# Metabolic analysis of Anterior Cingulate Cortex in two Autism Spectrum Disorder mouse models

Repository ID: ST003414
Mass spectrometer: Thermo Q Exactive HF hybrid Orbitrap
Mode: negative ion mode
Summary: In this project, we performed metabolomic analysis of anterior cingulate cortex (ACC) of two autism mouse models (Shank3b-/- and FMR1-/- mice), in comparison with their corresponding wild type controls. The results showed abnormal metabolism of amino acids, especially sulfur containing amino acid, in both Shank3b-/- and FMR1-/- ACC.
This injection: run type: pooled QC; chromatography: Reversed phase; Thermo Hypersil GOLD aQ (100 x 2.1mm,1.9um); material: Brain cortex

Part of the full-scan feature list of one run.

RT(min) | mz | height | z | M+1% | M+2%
5.20 | 234.9141 | 1.3e5 | - | - | -
5.20 | 116.9526 | 1.2e5 | - | - | -
5.21 | 116.9068 | 1.3e5 | - | - | -
5.22 | 237.9767 | 1.6e5 | - | - | -
5.23 | 236.0385 | 2.3e5 | - | - | -
5.23 | 235.0416 | 1.7e5 | - | - | -
5.23 | 116.9513 | 1.4e5 | - | - | -
5.25 | 116.9060 | 1.4e5 | - | - | -
5.25 | 236.0424 | 2.0e5 | - | - | -
5.25 | 234.9135 | 1.6e5 | - | - | -
5.26 | 236.0367 | 1.9e5 | - | - | -
5.26 | 235.0383 | 1.5e5 | - | - | -
5.28 | 116.9512 | 1.3e5 | - | - | -
5.29 | 235.9852 | 2.4e5 | - | - | -
5.29 | 188.9867 | 1.8e5 | - | - | -
5.30 | 234.9068 | 9.6e4 | - | - | -
5.31 | 235.9113 | 2.1e5 | - | - | -
5.31 | 235.9881 | 1.9e5 | - | - | -
5.31 | 234.9138 | 1.5e5 | - | - | -
5.31 | 116.9070 | 1.2e5 | - | - | -
5.32 | 232.8700 | 3.3e5 | - | - | -
5.32 | 160.9738 | 8.2e4 | - | - | -
5.33 | 236.0396 | 2.4e5 | - | - | -
5.33 | 237.9776 | 1.6e5 | - | - | -
5.34 | 160.8989 | 8.3e4 | - | - | -
5.35 | 409.8302 | 8.4e4 | - | - | -
5.36 | 235.9083 | 2.5e5 | - | - | -
5.36 | 234.9108 | 1.7e5 | - | - | -
5.37 | 236.0360 | 2.0e5 | - | - | -
5.37 | 235.0378 | 1.4e5 | - | - | -
5.39 | 236.0411 | 2.4e5 | - | - | -
5.39 | 160.9737 | 8.7e4 | - | - | -
5.39 | 233.8678 | 4.7e5 | - | - | -
5.39 | 235.0402 | 1.7e5 | - | - | -
5.39 | 235.0441 | 1.6e5 | - | - | -
5.39 | 116.9527 | 1.3e5 | - | - | -
5.40 | 116.9067 | 1.3e5 | - | - | -
5.42 | 116.9055 | 1.3e5 | - | - | -
5.44 | 237.9775 | 1.5e5 | - | - | -
5.44 | 116.9512 | 1.3e5 | - | - | -
5.45 | 236.0395 | 2.4e5 | - | - | -
5.46 | 235.9039 | 9.0e4 | - | - | -
5.48 | 235.0441 | 1.5e5 | - | - | -
5.49 | 234.9119 | 1.8e5 | - | - | -
5.49 | 237.9779 | 1.5e5 | - | - | -
5.50 | 235.9093 | 2.5e5 | - | - | -
5.50 | 116.9062 | 1.4e5 | - | - | -
5.51 | 121.0299 | 7.8e5 | - | - | -
5.51 | 162.9345 | 1.2e5 | - | - | -
5.51 | 236.0359 | 1.9e5 | - | - | -
5.51 | 235.0377 | 1.4e5 | - | - | -
5.51 | 116.9504 | 1.0e5 | - | - | -
5.53 | 116.9517 | 1.3e5 | - | - | -
5.53 | 255.2274 | 1.0e5 | - | - | -
5.53 | 160.9736 | 9.1e4 | - | - | -
5.54 | 236.0393 | 2.5e5 | - | - | -
5.54 | 235.0411 | 1.8e5 | - | - | -
5.54 | 100.9340 | 3.5e5 | - | - | -
5.54 | 234.9621 | 1.3e5 | - | - | -
5.55 | 235.9053 | 1.7e5 | - | - | -
5.55 | 234.9078 | 1.2e5 | - | - | -
5.56 | 160.8983 | 8.8e4 | - | - | -
5.58 | 208.9506 | 4.5e5 | - | - | -
5.59 | 160.9721 | 8.8e4 | - | - | -
5.59 | 235.9119 | 1.9e5 | - | - | -
5.59 | 234.9145 | 1.3e5 | - | - | -
5.60 | 283.2577 | 9.6e4 | - | - | -
5.61 | 241.0836 | 1.5e5 | 1 | 13 | -
5.62 | 236.0422 | 2.1e5 | - | - | -
5.62 | 235.0440 | 1.5e5 | - | - | -
5.63 | 234.9119 | 1.8e5 | - | - | -
5.63 | 236.0352 | 1.4e5 | - | - | -
5.64 | 237.9773 | 1.5e5 | - | - | -
5.64 | 235.0370 | 9.9e4 | - | - | -
5.65 | 160.9718 | 8.7e4 | - | - | -
5.65 | 234.9156 | 9.6e4 | - | - | -
5.67 | 116.9508 | 1.2e5 | - | - | -
5.69 | 116.9522 | 1.3e5 | - | - | -
5.70 | 121.0299 | 7.8e5 | - | - | -
5.70 | 115.0404 | 5.1e5 | - | - | -
5.70 | 237.9775 | 1.5e5 | - | - | -
5.70 | 116.9062 | 1.3e5 | - | - | -
5.74 | 207.9679 | 1.1e5 | - | - | -
5.75 | 116.9329 | 1.2e5 | - | - | -
5.76 | 495.1025 | 3.3e5 | 2 | 43 | -
5.76 | 283.2577 | 9.9e4 | - | - | -
5.76 | 116.9064 | 1.3e5 | - | - | -
5.77 | 236.0356 | 1.6e5 | - | - | -
5.77 | 236.0435 | 1.4e5 | - | - | -
5.77 | 235.0373 | 1.1e5 | - | - | -
5.77 | 235.0452 | 9.9e4 | - | - | -
5.79 | 235.0412 | 1.8e5 | - | - | -
5.80 | 402.0701 | 2.2e5 | 1 | 13 | -
5.81 | 235.9122 | 1.8e5 | - | - | -
5.82 | 115.9239 | 9.4e4 | - | - | -
5.84 | 235.9058 | 2.3e5 | - | - | -
5.84 | 234.9083 | 1.6e5 | - | - | -
5.85 | 116.9334 | 9.5e4 | - | - | -
5.85 | 236.0444 | 8.6e4 | - | - | -
5.86 | 132.0493 | 1.4e5 | - | - | -
5.88 | 390.1350 | 1.3e5 | - | - | -
5.88 | 234.9144 | 1.6e5 | - | - | -
5.88 | 188.0933 | 1.3e5 | - | - | -
5.89 | 236.0395 | 2.5e5 | - | - | -
5.89 | 220.0655 | 1.7e5 | 1 | 26 | -
5.90 | 121.0299 | 8.2e5 | - | - | -
5.90 | 116.9514 | 1.3e5 | - | - | -
5.90 | 115.9433 | 9.0e4 | - | - | -
5.91 | 201.0259 | 5.4e5 | - | - | -
5.91 | 236.0362 | 2.1e5 | - | - | -
5.91 | 190.9864 | 1.6e5 | - | - | -
5.93 | 235.0384 | 1.6e5 | - | - | -
5.93 | 332.1260 | 9.0e4 | - | - | -
5.94 | 249.9789 | 1.2e5 | - | - | -
5.95 | 236.0425 | 1.8e5 | - | - | -
5.95 | 237.9776 | 1.6e5 | - | - | -
5.95 | 235.0443 | 1.3e5 | - | - | -
5.96 | 235.0408 | 1.8e5 | - | - | -
5.96 | 116.9070 | 1.1e5 | - | - | -
5.97 | 235.9121 | 1.5e5 | - | - | -
5.97 | 116.9524 | 1.3e5 | - | - | -
5.97 | 234.9147 | 1.0e5 | - | - | -
5.97 | 160.9738 | 9.4e4 | - | - | -
5.97 | 115.9442 | 9.4e4 | - | - | -
5.98 | 160.9713 | 8.2e4 | - | - | -
5.98 | 100.9339 | 5.2e5 | - | - | -
5.98 | 116.9511 | 1.3e5 | - | - | -
5.99 | 116.9320 | 1.1e5 | - | - | -
6.01 | 134.0477 | 1.7e5 | - | - | -
6.02 | 326.1113 | 1.9e5 | 1 | 14 | -
6.03 | 235.9120 | 2.0e5 | - | - | -
6.03 | 234.9145 | 1.4e5 | - | - | -
6.03 | 236.0426 | 2.0e5 | - | - | -
6.03 | 116.9525 | 1.3e5 | - | - | -
6.03 | 235.0451 | 1.1e5 | - | - | -
6.03 | 266.0899 | 1.0e5 | - | - | -
6.05 | 232.9760 | 1.0e6 | - | - | -
6.06 | 235.9057 | 1.9e5 | - | - | -
6.06 | 234.9083 | 1.3e5 | - | - | -
6.06 | 235.9082 | 2.5e5 | - | - | -
6.06 | 234.9107 | 1.8e5 | - | - | -
6.08 | 115.9447 | 8.5e4 | - | - | -
6.08 | 160.9747 | 8.3e4 | - | - | -
6.10 | 116.9516 | 1.3e5 | - | - | -
6.10 | 235.9133 | 9.9e4 | - | - | -
6.11 | 237.9776 | 1.6e5 | - | - | -
6.12 | 236.0433 | 1.8e5 | - | - | -
6.12 | 235.0451 | 1.2e5 | - | - | -
6.13 | 203.0236 | 9.2e4 | - | - | -
6.13 | 178.0514 | 2.6e5 | - | - | -
6.14 | 174.9345 | 7.0e5 | - | - | -
6.16 | 121.0299 | 8.2e5 | - | - | -
6.16 | 380.0430 | 2.8e5 | - | - | -
6.16 | 379.0454 | 1.9e5 | - | - | -
6.16 | 285.0863 | 1.1e5 | - | - | -
6.17 | 142.9446 | 2.2e5 | - | - | -
6.17 | 100.9340 | 6.2e5 | - | - | -
6.17 | 116.0510 | 1.1e5 | - | - | -
6.18 | 172.9919 | 7.8e5 | 1 | 6 | 5
6.19 | 143.0718 | 4.1e5 | - | - | -
6.20 | 255.2276 | 1.4e5 | - | - | -
6.21 | 235.0392 | 1.7e5 | - | - | -
6.21 | 237.9777 | 1.3e5 | - | - | -
6.21 | 235.9129 | 1.2e5 | 1 | 21 | -
6.21 | 115.9429 | 1.1e5 | - | - | -
6.21 | 160.9716 | 1.1e5 | - | - | -
6.24 | 115.9240 | 9.3e4 | - | - | -
6.24 | 116.9518 | 1.2e5 | - | - | -
6.24 | 160.9731 | 9.4e4 | - | - | -
6.25 | 175.9345 | 1.1e5 | - | - | -
6.25 | 116.9327 | 9.4e4 | - | - | -
6.26 | 235.9095 | 2.4e5 | - | - | -
6.26 | 403.5566 | 1.1e5 | - | - | -
6.26 | 237.9777 | 1.5e5 | - | - | -
6.28 | 236.0427 | 2.0e5 | - | - | -
6.28 | 235.0444 | 1.4e5 | - | - | -
6.29 | 116.9509 | 1.1e5 | - | - | -
6.29 | 115.9427 | 9.6e4 | - | - | -
6.29 | 160.9721 | 9.4e4 | - | - | -
6.31 | 269.2493 | 2.0e5 | - | - | -
6.33 | 404.1508 | 9.2e4 | 1 | 21 | -
6.34 | 137.0249 | 1.6e5 | - | - | -
6.34 | 116.9506 | 1.0e5 | - | - | -
6.36 | 236.0401 | 2.3e5 | - | - | -
6.36 | 235.0416 | 1.6e5 | - | - | -
6.36 | 115.9240 | 9.8e4 | - | - | -
6.37 | 236.0432 | 1.5e5 | - | - | -
6.37 | 115.8991 | 1.1e5 | - | - | -
6.38 | 116.9067 | 1.1e5 | - | - | -
6.39 | 237.9772 | 1.5e5 | - | - | -
6.40 | 116.9333 | 9.7e4 | - | - | -
6.40 | 235.9115 | 2.0e5 | - | - | -
6.42 | 235.0388 | 1.4e5 | - | - | -
6.43 | 116.9052 | 1.1e5 | - | - | -
6.43 | 236.0445 | 8.9e4 | - | - | -
6.44 | 115.9443 | 1.1e5 | - | - | -
6.46 | 234.9086 | 1.4e5 | - | - | -
6.48 | 234.9135 | 1.6e5 | - | - | -
6.48 | 115.8994 | 1.1e5 | - | - | -
6.50 | 121.0299 | 8.5e5 | - | - | -
6.50 | 115.9237 | 1.1e5 | - | - | -
6.51 | 212.0028 | 4.1e5 | 1 | 10 | 5
6.51 | 116.9514 | 1.1e5 | - | - | -
6.52 | 100.9340 | 6.2e5 | - | - | -
6.52 | 115.9433 | 1.1e5 | - | - | -
6.52 | 234.9155 | 9.4e4 | - | - | -
6.52 | 160.9723 | 9.0e4 | - | - | -
6.54 | 237.9776 | 1.6e5 | - | - | -
6.54 | 115.8978 | 1.1e5 | - | - | -
6.54 | 235.0446 | 1.2e5 | - | - | -
6.54 | 236.0432 | 1.4e5 | - | - | -
6.55 | 115.9447 | 9.7e4 | - | - | -
6.55 | 116.9528 | 9.3e4 | - | - | -
6.56 | 235.9075 | 2.2e5 | - | - | -
6.56 | 116.9065 | 1.0e5 | - | - | -
6.56 | 236.0355 | 1.3e5 | - | - | -
6.56 | 235.0374 | 9.5e4 | - | - | -
6.57 | 234.9119 | 1.6e5 | - | - | -
6.58 | 160.8984 | 8.8e4 | - | - | -
6.58 | 234.9082 | 1.2e5 | - | - | -
6.59 | 115.9429 | 1.1e5 | - | - | -
6.59 | 160.9717 | 8.8e4 | - | - | -
6.59 | 186.1140 | 8.5e5 | 1 | 10 | -
6.59 | 116.9512 | 1.0e5 | - | - | -
6.60 | 116.9067 | 9.9e4 | - | - | -
6.61 | 235.0377 | 1.3e5 | - | - | -
6.62 | 115.9232 | 1.0e5 | - | - | -
6.64 | 116.9066 | 1.0e5 | - | - | -
6.64 | 237.9778 | 1.2e5 | - | - | -
6.65 | 160.9742 | 8.7e4 | - | - | -
6.67 | 403.1794 | 2.0e5 | 2 | 48 | -
6.67 | 115.9441 | 1.2e5 | - | - | -
6.67 | 116.9522 | 1.1e5 | - | - | -
6.70 | 121.0299 | 8.2e5 | - | - | -
6.73 | 235.9049 | 1.6e5 | - | - | -
6.73 | 234.9075 | 1.1e5 | - | - | -
6.73 | 115.8972 | 9.1e4 | - | - | -
6.79 | 236.0433 | 1.6e5 | - | - | -
6.79 | 235.0450 | 1.2e5 | - | - | -
6.80 | 235.9098 | 2.2e5 | - | - | -
6.80 | 115.8987 | 1.2e5 | - | - | -
6.80 | 116.9063 | 1.1e5 | - | - | -
6.80 | 160.8997 | 9.3e4 | - | - | -
6.80 | 121.0299 | 8.0e5 | - | - | -
6.81 | 160.9720 | 9.0e4 | - | - | -
6.81 | 236.0410 | 2.1e5 | - | - | -
6.82 | 235.0427 | 1.5e5 | - | - | -
6.82 | 116.9524 | 1.0e5 | - | - | -
6.82 | 234.9128 | 1.5e5 | - | - | -
6.82 | 116.9067 | 1.1e5 | - | - | -
6.83 | 235.9102 | 2.1e5 | - | - | -
6.83 | 115.8991 | 1.3e5 | - | - | -
6.83 | 236.0349 | 8.9e4 | - | - | -
6.84 | 115.9443 | 1.2e5 | - | - | -
6.85 | 235.9060 | 1.7e5 | - | - | -
6.85 | 234.9086 | 1.2e5 | - | - | -
6.86 | 171.0127 | 2.3e5 | 1 | 7 | -
6.86 | 115.8978 | 1.3e5 | 1 | 10 | -
6.86 | 116.9053 | 1.0e5 | - | - | -
6.87 | 115.9447 | 1.1e5 | - | - | -
6.88 | 129.0562 | 7.9e5 | - | - | -
6.88 | 236.0401 | 2.1e5 | - | - | -
6.88 | 115.9433 | 1.3e5 | - | - | -
6.88 | 116.9514 | 1.1e5 | - | - | -
6.89 | 121.0299 | 8.0e5 | - | - | -
6.89 | 237.9779 | 1.2e5 | - | - | -
6.92 | 235.0380 | 1.3e5 | - | - | -
6.94 | 235.9121 | 1.6e5 | - | - | -
6.94 | 234.9147 | 1.1e5 | - | - | -
6.94 | 192.0670 | 2.1e5 | - | - | -
6.94 | 116.9526 | 9.6e4 | - | - | -
6.95 | 116.9066 | 1.0e5 | - | - | -
6.96 | 134.0477 | 1.5e5 | - | - | -
6.96 | 172.0985 | 9.4e4 | - | - | -
6.97 | 248.0795 | 1.4e5 | - | - | -
6.98 | 236.0428 | 1.6e5 | - | - | -
6.98 | 235.0445 | 1.2e5 | - | - | -
6.98 | 115.9445 | 1.2e5 | - | - | -
6.98 | 399.2370 | 1.6e5 | 1 | 20 | -
6.99 | 236.0367 | 1.8e5 | - | - | -
6.99 | 235.0385 | 1.3e5 | - | - | -
7.00 | 115.8988 | 1.3e5 | - | - | -
7.00 | 116.9056 | 1.0e5 | - | - | -
7.01 | 143.9161 | 1.5e5 | - | - | -
7.02 | 236.0432 | 1.7e5 | - | - | -
7.03 | 234.9146 | 1.2e5 | - | - | -
7.03 | 115.8996 | 1.1e5 | - | - | -
7.03 | 116.9526 | 1.0e5 | - | - | -
7.05 | 160.9733 | 9.5e4 | - | - | -
7.05 | 115.9442 | 1.3e5 | - | - | -
7.05 | 277.0660 | 9.5e4 | - | - | -
7.06 | 236.0431 | 1.3e5 | - | - | -
7.06 | 160.8992 | 9.7e4 | - | - | -
7.07 | 115.8981 | 1.3e5 | - | - | -
7.07 | 237.9777 | 1.2e5 | - | - | -
7.07 | 236.0361 | 1.6e5 | - | - | -
7.08 | 115.9431 | 1.3e5 | - | - | -
7.08 | 235.9118 | 1.5e5 | - | - | -
7.08 | 234.9141 | 1.1e5 | - | - | -
7.11 | 237.9775 | 1.4e5 | - | - | -
7.11 | 236.0432 | 1.3e5 | - | - | -
7.11 | 235.0439 | 1.2e5 | - | - | -
7.11 | 116.9527 | 8.2e4 | - | - | -
7.11 | 116.9067 | 9.3e4 | - | - | -
7.11 | 160.9003 | 8.9e4 | - | - | -
7.13 | 115.9231 | 1.3e5 | - | - | -
7.13 | 116.9316 | 1.0e5 | - | - | -
7.14 | 235.9088 | 2.0e5 | - | - | -
7.15 | 234.9113 | 1.5e5 | - | - | -
7.15 | 235.9060 | 1.6e5 | - | - | -
7.15 | 234.9084 | 1.1e5 | - | - | -
7.15 | 115.8977 | 1.2e5 | 1 | 13 | -
7.16 | 176.9308 | 1.2e5 | - | - | -
7.17 | 235.9125 | 1.4e5 | - | - | -
7.17 | 234.9150 | 1.0e5 | - | - | -
7.17 | 116.9512 | 1.0e5 | - | - | -
7.17 | 160.9721 | 9.4e4 | - | - | -
7.17 | 391.5723 | 1.5e5 | 2 | 35 | -
7.17 | 115.9431 | 1.3e5 | - | - | -
7.18 | 235.0403 | 1.4e5 | - | - | -
7.19 | 419.7086 | 1.2e5 | - | - | -
7.20 | 236.0426 | 1.7e5 | - | - | -
7.20 | 167.0206 | 3.8e5 | - | - | -
7.20 | 235.0448 | 9.5e4 | - | - | -
7.20 | 116.9056 | 9.8e4 | - | - | -
7.20 | 160.8986 | 9.4e4 | - | - | -
7.21 | 121.0299 | 7.6e5 | - | - | -
7.21 | 116.9068 | 9.5e4 | - | - | -
7.22 | 115.8985 | 1.4e5 | - | - | -
7.22 | 235.9088 | 2.0e5 | - | - | -
7.24 | 236.0402 | 2.0e5 | - | - | -
7.26 | 234.9113 | 1.4e5 | - | - | -
7.28 | 115.9441 | 1.4e5 | - | - | -
7.28 | 116.9522 | 9.9e4 | - | - | -
7.29 | 237.9777 | 1.3e5 | - | - | -
7.29 | 201.1138 | 2.0e5 | - | - | -
7.29 | 235.9119 | 1.5e5 | - | - | -
7.29 | 115.8993 | 1.4e5 | - | - | -
7.29 | 234.9144 | 1.1e5 | - | - | -
7.30 | 115.9442 | 1.4e5 | - | - | -
7.32 | 235.9048 | 1.3e5 | - | - | -
7.32 | 234.9074 | 9.1e4 | - | - | -
7.34 | 115.8976 | 1.4e5 | - | - | -
7.35 | 323.0893 | 1.6e5 | 1 | 18 | -
7.37 | 115.9447 | 1.3e5 | - | - | -
7.37 | 234.9148 | 1.1e5 | - | - | -
7.37 | 115.8991 | 1.5e5 | - | - | -
7.37 | 116.9054 | 9.5e4 | - | - | -
7.38 | 116.9513 | 1.0e5 | - | - | -
7.38 | 160.9722 | 9.7e4 | - | - | -
7.40 | 121.0299 | 7.3e5 | - | - | -
7.40 | 236.0389 | 2.0e5 | - | - | -
7.40 | 235.0409 | 1.4e5 | - | - | -
7.41 | 236.0432 | 1.4e5 | - | - | -
7.45 | 115.9241 | 1.1e5 | - | - | -
7.47 | 236.0432 | 1.4e5 | - | - | -
7.47 | 116.9067 | 9.5e4 | - | - | -
7.47 | 235.0450 | 8.9e4 | - | - | -
7.48 | 235.9119 | 1.5e5 | - | - | -
7.48 | 234.9144 | 1.0e5 | - | - | -
7.48 | 135.0456 | 3.2e5 | 1 | 9 | -
7.48 | 115.9444 | 1.4e5 | - | - | -
7.48 | 115.8995 | 1.3e5 | - | - | -
7.48 | 160.9009 | 8.6e4 | - | - | -
7.49 | 285.1828 | 8.9e4 | - | - | -
7.50 | 116.9327 | 8.5e4 | - | - | -
7.51 | 237.9777 | 1.1e5 | - | - | -
7.52 | 283.2575 | 8.3e4 | - | - | -
7.54 | 115.9237 | 1.5e5 | - | - | -
7.54 | 115.9432 | 1.5e5 | - | - | -
7.54 | 235.0400 | 1.4e5 | - | - | -
7.55 | 115.8997 | 1.1e5 | - | - | -
7.57 | 206.0827 | 8.3e4 | - | - | -
7.57 | 116.9063 | 9.5e4 | - | - | -
7.58 | 234.9088 | 1.2e5 | - | - | -
7.59 | 234.9113 | 1.4e5 | - | - | -
7.60 | 235.9090 | 1.9e5 | - | - | -
7.60 | 115.8982 | 1.5e5 | - | - | -
7.60 | 236.0429 | 1.5e5 | - | - | -
7.61 | 115.9443 | 1.6e5 | - | - | -
7.61 | 116.9523 | 9.6e4 | - | - | -
7.62 | 236.0401 | 1.9e5 | - | - | -
7.63 | 234.9143 | 1.1e5 | - | - | -
7.66 | 235.9056 | 1.3e5 | - | - | -
7.66 | 234.9081 | 9.3e4 | - | - | -
7.69 | 115.8989 | 1.6e5 | - | - | -
7.71 | 116.9526 | 8.2e4 | - | - | -
7.71 | 202.1090 | 4.6e5 | - | - | -
7.71 | 236.0405 | 2.0e5 | - | - | -
7.71 | 115.9442 | 1.6e5 | - | - | -
7.71 | 235.0427 | 1.4e5 | - | - | -
7.71 | 116.9512 | 9.6e4 | - | - | -
7.71 | 160.9737 | 9.2e4 | - | - | -
7.72 | 121.0299 | 7.5e5 | - | - | -
7.72 | 115.9161 | 8.4e4 | - | - | -
7.73 | 237.9775 | 1.3e5 | - | - | -
7.73 | 116.9072 | 8.9e4 | - | - | -
7.75 | 235.9131 | 1.0e5 | - | - | -
7.77 | 183.0052 | 1.8e5 | - | - | -
7.77 | 121.0299 | 7.4e5 | - | - | -
